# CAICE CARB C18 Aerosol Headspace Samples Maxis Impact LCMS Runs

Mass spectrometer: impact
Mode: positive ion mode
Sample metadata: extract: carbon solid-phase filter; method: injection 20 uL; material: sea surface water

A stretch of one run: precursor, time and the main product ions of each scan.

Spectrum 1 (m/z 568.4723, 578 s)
128.954 20
133.085 30
144.076 20
151.145 22
166.095 20
172.987 20
177.114 37
184.890 21
186.996 21
226.966 20
227.197 44
253.981 20
268.991 21
281.295 37
282.281 96
283.281 24
296.996 20
299.309 37
301.827 20
310.312 100
311.316 37
311.865 21
327.204 28
327.339 30
348.894 28
353.239 24
395.185 21
533.061 21

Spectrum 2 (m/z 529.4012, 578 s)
48.916 6
104.994 4
109.101 4
123.119 4
184.894 4
190.943 4
202.143 4
214.972 7
215.063 4
227.206 5
228.208 4
243.851 5
299.262 5
307.802 4
367.198 6
369.297 5
386.189 4
394.368 4
405.478 4
413.073 5
458.420 9
459.401 6
469.232 4
495.331 5
517.516 5
527.450 5
527.483 5
529.408 100

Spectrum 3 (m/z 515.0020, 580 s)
104.993 29
172.987 9
184.892 38
186.997 100
187.996 9
202.095 9
218.979 10
243.854 9
245.225 9
268.891 9
269.001 57
270.004 15
271.987 11
276.242 10
292.000 11
305.101 12
307.893 9
323.172 10
347.780 9
348.898 10
354.275 10
372.173 10
388.322 11
444.386 15
475.331 15
476.328 10
498.501 10
501.444 10

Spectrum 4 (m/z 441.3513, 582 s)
95.088 44
104.993 91
110.098 60
129.985 51
133.074 70
184.886 64
186.993 44
198.190 57
199.076 48
239.726 58
242.180 51
257.204 64
279.161 61
291.769 49
294.009 55
297.226 55
315.341 47
319.227 58
325.216 49
340.169 52
357.155 51
357.185 61
371.160 47
395.344 58
410.696 57
423.339 100
438.460 45
439.401 70

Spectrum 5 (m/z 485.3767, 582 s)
85.912 13
105.006 12
105.997 9
129.991 10
172.976 10
178.117 10
180.097 11
180.957 12
184.890 29
185.899 10
186.985 12
201.098 20
223.011 13
237.049 11
253.088 10
271.975 11
284.818 11
403.319 12
404.186 10
405.345 13
406.331 9
415.303 10
422.347 11
441.384 10
443.304 9
483.368 9
483.478 13
485.382 100

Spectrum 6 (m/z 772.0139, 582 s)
133.086 24
144.078 100
146.095 28
155.102 24
155.183 24
166.094 25
175.086 28
177.109 34
178.120 23
183.205 24
188.103 54
209.112 23
214.975 24
221.140 34
233.137 27
254.141 26
315.200 24
336.765 25
341.395 23
358.690 24
424.307 23
495.915 23
512.899 38
619.537 24
621.407 24
687.424 25
730.974 41
761.505 26

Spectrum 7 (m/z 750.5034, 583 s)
122.058 29
124.083 46
131.067 39
133.085 93
144.075 40
146.095 29
155.100 51
168.113 29
175.099 40
177.113 85
177.140 49
188.106 52
189.112 28
210.117 27
221.139 46
243.152 27
252.155 27
254.139 50
276.162 28
314.244 51
333.194 30
377.220 36
419.231 44
665.176 28
685.425 40
709.381 100
710.389 45
711.384 58

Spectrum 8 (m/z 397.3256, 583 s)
129.988 87
137.886 55
167.070 53
174.111 80
184.883 49
185.899 85
196.988 71
204.147 100
209.143 60
228.987 44
265.116 75
291.138 67
291.875 75
311.293 62
315.189 44
317.212 42
318.999 87
329.295 56
338.334 75
353.295 85
355.147 85
356.104 62
356.164 51
357.136 42
375.167 51
377.060 60
380.322 53
395.154 67

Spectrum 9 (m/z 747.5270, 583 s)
111.070 33
133.086 67
144.073 100
145.073 34
146.096 36
166.092 79
168.113 35
177.111 76
178.122 52
183.218 32
186.995 50
194.177 36
199.126 43
210.118 54
221.142 99
232.133 34
236.168 36
243.151 34
254.136 38
265.174 36
269.001 35
337.263 40
374.308 34
377.216 37
529.356 45
552.481 36
709.380 42
711.402 33

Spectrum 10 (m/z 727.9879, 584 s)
102.016 7
124.085 7
133.088 30
134.086 9
144.082 9
155.104 7
157.082 7
166.091 17
169.203 7
177.113 28
188.102 24
199.127 7
210.116 10
221.139 18
232.131 12
243.156 12
254.148 7
297.327 7
333.188 8
341.353 7
377.222 10
385.180 10
685.434 100
685.532 7
686.441 60
687.442 11
701.391 8
727.981 8

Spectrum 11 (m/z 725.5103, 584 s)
102.067 4
114.064 6
133.087 12
144.080 9
155.101 5
166.093 9
173.089 5
175.102 6
177.113 26
188.103 5
199.132 5
210.118 8
221.141 11
232.140 4
254.138 4
265.165 7
341.345 6
353.213 5
377.217 9
421.247 10
469.370 5
568.871 5
571.406 5
623.513 5
642.403 4
685.438 100
686.437 36
687.447 7

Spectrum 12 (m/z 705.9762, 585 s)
117.090 6
124.077 5
131.070 9
133.086 14
144.076 18
155.099 8
166.089 11
177.112 19
188.101 10
201.118 5
221.140 6
232.131 9
353.216 5
377.213 7
439.203 20
440.205 8
495.269 84
496.274 24
497.274 5
551.329 100
552.332 29
553.325 11
607.394 80
608.398 35
663.454 68
664.454 27
665.460 8
698.485 6

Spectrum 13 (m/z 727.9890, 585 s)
117.090 6
124.081 6
127.147 6
133.087 31
144.081 11
161.122 7
175.102 6
177.113 6
189.107 6
199.124 7
210.123 7
232.140 7
266.916 6
287.179 6
314.755 5
331.175 5
333.191 6
358.770 6
377.254 6
518.123 6
685.370 6
685.435 100
686.438 30
686.935 8
687.455 27
719.460 5
724.579 6
726.030 7

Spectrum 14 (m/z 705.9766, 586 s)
124.080 6
133.086 22
144.077 9
147.119 6
155.098 6
161.112 4
166.091 8
175.103 5
177.113 14
186.999 6
221.141 9
232.124 5
243.156 4
265.163 10
341.344 5
439.204 11
485.362 5
486.806 4
495.266 100
496.269 29
551.329 87
552.332 30
553.326 4
607.393 98
608.394 21
663.452 89
664.461 37
665.457 7

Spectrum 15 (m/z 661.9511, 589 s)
111.073 14
117.093 20
124.079 16
133.088 100
144.078 39
166.091 40
177.113 86
188.103 34
199.124 15
210.118 15
221.140 44
232.132 26
254.146 15
263.155 15
265.165 12
341.347 18
377.219 24
421.240 28
435.216 17
495.267 32
496.277 15
530.385 14
551.326 17
552.329 19
607.383 14
653.449 15
657.360 16
659.473 24

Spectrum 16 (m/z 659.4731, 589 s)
102.066 25
117.093 24
124.080 39
131.068 35
133.088 77
144.078 45
155.102 27
166.092 22
167.088 25
177.114 100
178.118 20
188.104 45
199.132 47
210.122 20
221.141 74
243.158 23
289.167 20
333.187 28
341.340 25
377.219 25
378.224 29
421.244 32
463.252 28
469.354 20
501.349 20
517.454 17
551.327 25
659.469 58

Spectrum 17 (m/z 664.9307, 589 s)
133.089 49
144.078 43
166.092 93
177.116 53
188.100 46
210.120 29
232.128 42
276.170 25
314.245 49
377.218 66
383.143 30
386.186 26
421.243 31
439.194 47
439.255 36
440.192 27
441.324 25
463.255 29
465.275 27
495.267 39
496.278 86
499.352 27
551.327 100
551.380 27
595.342 33
607.389 30
622.031 37
625.388 29

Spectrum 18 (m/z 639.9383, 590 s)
102.068 27
133.086 100
134.090 22
144.078 29
155.102 28
166.091 57
177.114 91
178.115 15
188.106 29
199.135 17
210.119 14
211.991 11
221.140 30
228.985 12
230.157 13
289.158 16
309.190 22
310.313 32
327.341 42
333.188 15
377.214 29
419.225 22
421.239 21
457.200 13
513.263 11
523.271 14
560.521 13
569.315 17

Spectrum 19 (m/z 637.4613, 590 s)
102.070 29
117.090 34
124.082 25
131.070 15
133.087 100
134.088 14
144.078 53
155.101 41
155.174 15
166.090 41
167.094 20
177.115 70
178.113 15
187.000 20
188.104 27
199.124 36
210.117 17
221.142 55
243.152 17
309.329 26
310.316 59
311.318 16
314.252 26
327.341 33
333.193 17
377.214 19
397.253 15
443.300 19

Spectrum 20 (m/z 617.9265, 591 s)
102.067 28
111.115 18
133.086 100
144.079 85
155.100 21
166.091 33
177.113 64
188.110 24
232.129 24
243.151 18
249.169 15
265.167 14
266.172 15
309.196 20
333.191 17
377.220 24
391.206 16
421.246 17
567.307 14
571.427 15
613.347 27
615.448 23
615.585 77

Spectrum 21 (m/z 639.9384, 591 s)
102.069 44
119.088 31
133.088 55
144.078 76
166.028 32
166.094 82
169.193 42
175.098 42
177.113 100
188.109 49
210.116 87
221.137 43
232.129 30
302.927 28
309.334 41
310.310 76
311.300 42
327.344 73
333.197 65
341.342 30
377.218 38
457.201 32
475.456 30
513.262 40
569.319 42
593.606 42
636.395 28
637.479 43

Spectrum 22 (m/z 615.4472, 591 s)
102.069 32
124.080 21
133.087 100
144.078 62
146.090 19
155.100 27
161.124 24
166.091 57
170.198 14
177.113 87
188.106 39
199.128 13
221.142 29
309.181 14
334.202 15
349.190 14
371.162 15
377.218 23
385.364 17
397.247 15
419.222 23
421.239 19
455.337 17
499.359 17
543.395 16
559.381 15
569.323 15
615.444 32

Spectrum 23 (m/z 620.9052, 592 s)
94.925 4
122.060 3
133.087 13
134.089 7
135.105 3
144.078 9
155.181 5
166.093 9
177.110 5
188.103 9
199.096 4
199.124 3
227.203 4
232.134 3
256.236 3
287.152 4
377.216 5
411.975 4
421.249 7
421.306 3
471.320 4
485.333 5
485.361 5
540.013 4
595.770 3
613.330 3
618.457 3
620.914 100

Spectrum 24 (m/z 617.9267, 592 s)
102.068 27
117.091 17
124.077 33
133.087 100
144.076 57
146.096 16
155.100 19
166.093 20
168.109 17
175.107 15
177.112 48
188.104 18
227.200 13
265.158 12
276.156 14
327.198 12
333.193 30
354.230 13
376.319 12
377.218 18
378.211 13
385.262 14
471.329 14
480.899 12
529.379 17
613.345 14
615.454 12
615.578 66

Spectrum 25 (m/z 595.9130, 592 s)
131.071 12
133.086 100
133.970 12
144.078 59
155.102 41
155.178 15
166.092 19
167.093 15
175.100 11
177.115 66
178.115 17
188.105 17
199.128 20
210.123 18
221.143 33
310.313 31
314.247 18
327.338 22
333.191 14
375.206 11
377.221 19
421.240 20
465.282 12
471.334 14
507.282 12
508.282 11
515.377 15
569.312 11

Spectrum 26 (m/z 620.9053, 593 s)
68.918 8
122.068 8
131.957 9
144.075 16
166.089 7
177.112 11
188.109 8
199.099 7
210.114 9
221.156 8
227.014 7
232.127 8
283.275 12
309.197 10
351.962 10
419.225 11
437.241 8
455.370 8
455.979 11
499.362 9
513.286 13
525.285 11
540.002 18
569.302 10
576.871 8
617.577 9
618.479 9
620.913 100

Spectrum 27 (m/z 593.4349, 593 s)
102.069 21
117.090 10
124.081 13
131.072 8
133.085 100
134.090 11
144.077 23
146.096 13
155.101 33
166.091 18
177.112 31
199.123 14
205.142 10
210.124 13
221.142 23
239.152 10
243.155 11
265.165 11
309.329 8
310.313 9
333.190 9
341.339 11
377.218 9
385.375 10
443.305 10
525.290 8
543.384 8
591.401 8

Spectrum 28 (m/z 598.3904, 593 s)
97.104 2
133.086 8
139.147 3
144.078 8
166.091 7
167.095 3
175.099 3
177.112 8
188.103 2
233.161 2
319.358 3
369.247 2
421.248 4
463.250 4
499.357 2
502.209 3
519.274 3
543.386 4
568.283 3
570.906 3
598.398 100

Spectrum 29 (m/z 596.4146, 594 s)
133.085 100
144.078 60
146.093 32
155.098 65
155.185 26
166.094 60
168.112 22
175.093 28
177.112 93
211.118 24
221.136 70
290.149 24
310.309 60
311.309 29
327.342 23
333.187 41
377.218 29
391.195 34
455.321 44
465.275 29
513.393 31
525.313 22
527.389 26
529.360 24
594.905 24

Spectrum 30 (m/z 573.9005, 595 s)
102.067 14
124.083 18
131.070 15
133.087 100
134.088 20
144.078 62
155.098 16
166.091 33
177.114 54
178.118 22
188.105 20
199.123 14
210.119 18
221.140 36
266.171 15
310.187 11
333.186 22
341.339 13
399.271 13
413.282 21
421.242 23
435.226 12
482.265 14
569.314 18

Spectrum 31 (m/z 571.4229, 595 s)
68.890 13
131.068 16
133.087 100
144.078 55
146.092 16
166.093 33
177.115 72
188.101 16
199.102 16
199.124 17
221.142 44
227.202 16
253.288 14
254.138 17
265.167 13
282.283 15
289.173 19
299.306 13
333.188 20
375.202 14
377.216 16
378.223 14
397.247 15
419.222 14
421.242 21
439.777 14
457.318 13
525.280 13

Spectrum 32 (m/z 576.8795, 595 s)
105.012 4
133.084 4
144.079 7
145.085 4
158.090 4
162.133 4
166.090 7
177.113 10
210.119 4
221.140 6
289.161 4
291.205 4
309.317 4
329.247 9
377.214 6
421.239 4
426.238 4
441.325 5
443.305 4
470.352 4
479.237 5
525.288 4
551.305 4
569.311 5
570.316 4
576.888 100

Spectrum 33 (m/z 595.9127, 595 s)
82.020 19
122.097 21
124.082 29
133.090 47
144.079 21
146.098 20
168.110 18
177.113 32
188.097 18
205.784 20
253.287 18
269.003 35
283.272 18
309.184 17
309.326 27
310.313 88
311.315 31
327.336 21
338.356 18
427.300 19
507.278 18
553.885 38
554.368 100
554.874 26
555.382 17
555.869 18
565.856 31
568.443 19

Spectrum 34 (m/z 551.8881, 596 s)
117.092 38
124.079 25
133.086 100
144.078 53
155.102 26
166.093 31
175.101 16
177.113 36
178.120 16
184.895 22
186.996 16
188.107 15
265.165 14
283.170 13
311.227 14
313.185 23
333.186 17
377.222 26
378.218 23
421.243 31
455.336 25
465.272 17
485.333 18
501.348 14
525.286 23

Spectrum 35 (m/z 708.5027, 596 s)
238.125 5
439.203 25
440.208 8
495.267 93
496.272 22
497.280 10
498.270 5
519.268 4
520.264 8
551.328 100
551.401 5
551.439 5
552.330 37
553.337 6
554.358 9
559.507 5
607.390 72
608.393 32
609.396 13
610.374 8
663.453 80
664.452 34
665.460 15
666.465 5
705.519 5
708.511 4

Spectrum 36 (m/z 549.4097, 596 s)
115.111 11
117.092 10
124.080 11
133.087 100
144.078 14
146.095 12
155.101 28
166.091 25
168.110 18
173.153 13
177.113 61
178.113 13
188.106 12
210.119 9
221.137 16
243.123 9
331.168 10
333.189 15
347.167 9
377.214 22
385.181 9
421.245 16
463.256 10
525.290 13

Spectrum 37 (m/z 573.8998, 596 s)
101.998 36
122.060 24
124.080 25
133.087 100
144.076 28
146.093 27
155.101 29
160.104 25
166.094 29
177.112 56
186.998 39
188.108 45
199.125 29
221.132 29
225.892 28
234.947 24
306.944 30
309.183 30
311.209 27
333.190 25
421.285 29
441.221 25
476.870 24
485.335 26
497.282 30
498.288 58
532.361 64
532.856 34

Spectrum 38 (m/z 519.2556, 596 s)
123.121 1
193.145 1
251.048 6
251.132 2
253.046 1
302.169 1
303.169 1
307.110 6
308.114 1
326.217 1
346.888 1
359.040 1
363.113 1
363.172 12
364.175 2
387.385 1
397.319 1
419.242 3
446.404 1
446.449 1
462.878 1
469.370 1
475.298 2
483.327 1
503.245 2
517.368 3
517.401 2
519.262 100

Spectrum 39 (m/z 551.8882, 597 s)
115.113 29
133.086 100
134.088 39
144.078 54
166.092 93
173.155 49
177.109 99
188.106 35
210.120 47
231.196 29
254.252 45
271.276 28
282.288 27
309.192 32
331.222 31
333.194 28
369.266 29
375.203 44
377.215 57
421.238 39
458.327 27
479.247 43
525.287 47
543.399 30
544.396 28

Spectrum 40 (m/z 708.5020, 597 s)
159.019 4
314.720 4
383.142 5
439.206 26
440.210 8
495.267 82
495.855 5
496.268 27
497.031 4
497.268 9
519.264 6
532.854 7
551.329 100
552.333 20
553.328 16
607.391 86
607.499 8
608.396 25
609.403 14
663.450 61
664.459 46
665.460 13
666.451 5
708.495 4

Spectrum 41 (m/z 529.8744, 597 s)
117.088 21
133.088 100
144.077 41
155.099 25
166.091 39
177.115 59
178.119 23
188.101 21
221.142 30
265.169 16
284.813 17
333.191 26
334.185 14
377.216 40
421.252 25
429.292 29
471.324 16
513.379 15
523.280 14
525.288 30
527.461 19

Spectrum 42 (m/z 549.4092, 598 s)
117.097 32
124.081 32
125.131 49
133.085 100
144.078 78
173.154 62
177.110 50
188.109 35
199.124 38
210.114 33
242.861 36
243.152 33
295.247 32
311.223 57
333.197 54
377.183 90
377.208 36
388.263 34
395.256 34
419.212 41
427.335 34
433.272 50
437.237 31
471.224 30
475.267 36
510.847 30
543.400 46
544.410 32

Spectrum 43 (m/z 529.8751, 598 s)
102.067 71
109.103 32
124.083 88
133.089 79
144.077 100
166.096 55
177.072 33
177.113 49
185.880 32
186.989 42
188.103 65
210.119 57
221.143 43
333.188 52
377.210 85
419.222 45
420.229 32
421.244 37
437.220 42
456.174 35
475.270 34
501.181 34
513.381 42
514.399 37
525.285 61
526.304 44
527.306 48
527.452 40

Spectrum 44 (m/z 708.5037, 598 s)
226.281 4
356.975 4
383.137 9
384.149 4
439.200 28
439.264 4
440.261 4
441.212 6
495.267 89
495.341 5
496.271 32
497.272 7
519.263 15
551.327 85
552.333 37
552.405 5
553.340 11
559.522 6
607.391 100
607.457 5
608.394 25
609.397 14
663.455 54
663.538 6
664.454 37
665.455 6
705.500 6
706.511 4

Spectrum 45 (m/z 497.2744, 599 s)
128.956 5
154.053 4
186.998 4
190.166 4
193.203 4
212.049 5
217.965 5
226.254 4
254.985 4
268.996 7
283.162 4
294.131 4
307.303 4
309.114 4
337.099 5
337.132 4
346.888 4
347.792 4
364.172 4
372.318 5
373.159 4
385.145 8
437.166 4
441.218 43
442.218 12
477.191 5
494.563 8
497.280 100

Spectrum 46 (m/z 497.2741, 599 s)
104.993 5
147.865 7
184.893 5
187.002 11
189.021 6
200.906 6
213.174 7
235.051 6
251.045 5
252.061 17
364.157 5
365.181 14
369.312 7
370.301 10
381.075 6
385.153 5
413.269 15
414.274 8
414.999 6
439.285 7
441.218 23
442.214 9
453.773 6
457.316 8
463.884 7
494.415 6
495.569 11
497.281 100

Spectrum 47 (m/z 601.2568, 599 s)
266.176 17
267.177 6
519.263 100
520.266 38
521.272 6

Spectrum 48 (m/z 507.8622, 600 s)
91.877 27
104.990 28
113.129 28
122.062 27
133.085 85
144.078 100
151.098 27
166.096 60
177.113 63
184.891 28
188.104 63
221.146 30
222.134 39
229.104 30
254.254 63
273.173 32
283.179 26
291.182 31
299.128 26
331.409 28
333.198 37
343.143 58
344.153 25
371.159 26
377.230 43
378.219 26
481.255 41

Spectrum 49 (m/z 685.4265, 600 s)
113.134 3
128.952 2
221.082 3
266.174 4
278.109 3
309.195 2
357.153 3
359.040 2
397.267 3
488.917 2
496.269 3
496.309 2
497.269 3
502.263 2
508.544 2
514.864 2
519.263 49
520.267 19
520.327 5
521.268 6
522.272 3
553.327 4
608.404 3
642.891 3
664.459 3
665.470 3
669.547 2
685.434 100

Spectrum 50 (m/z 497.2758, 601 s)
133.090 17
135.003 15
176.118 12
183.987 15
186.994 25
196.177 13
199.177 14
209.054 18
255.234 13
283.182 12
286.289 13
301.125 14
301.150 25
302.114 14
358.234 13
395.415 13
410.974 14
413.269 47
414.278 18
414.359 19
441.215 19
442.222 29
451.345 13
494.547 23
495.299 31
495.403 17
495.577 19
497.282 100

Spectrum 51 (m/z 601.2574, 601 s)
104.991 4
130.163 8
135.128 4
184.887 7
266.176 26
283.266 4
286.989 4
363.174 7
441.246 6
472.421 4
519.262 100
520.266 51
521.274 9
598.873 4
599.507 4
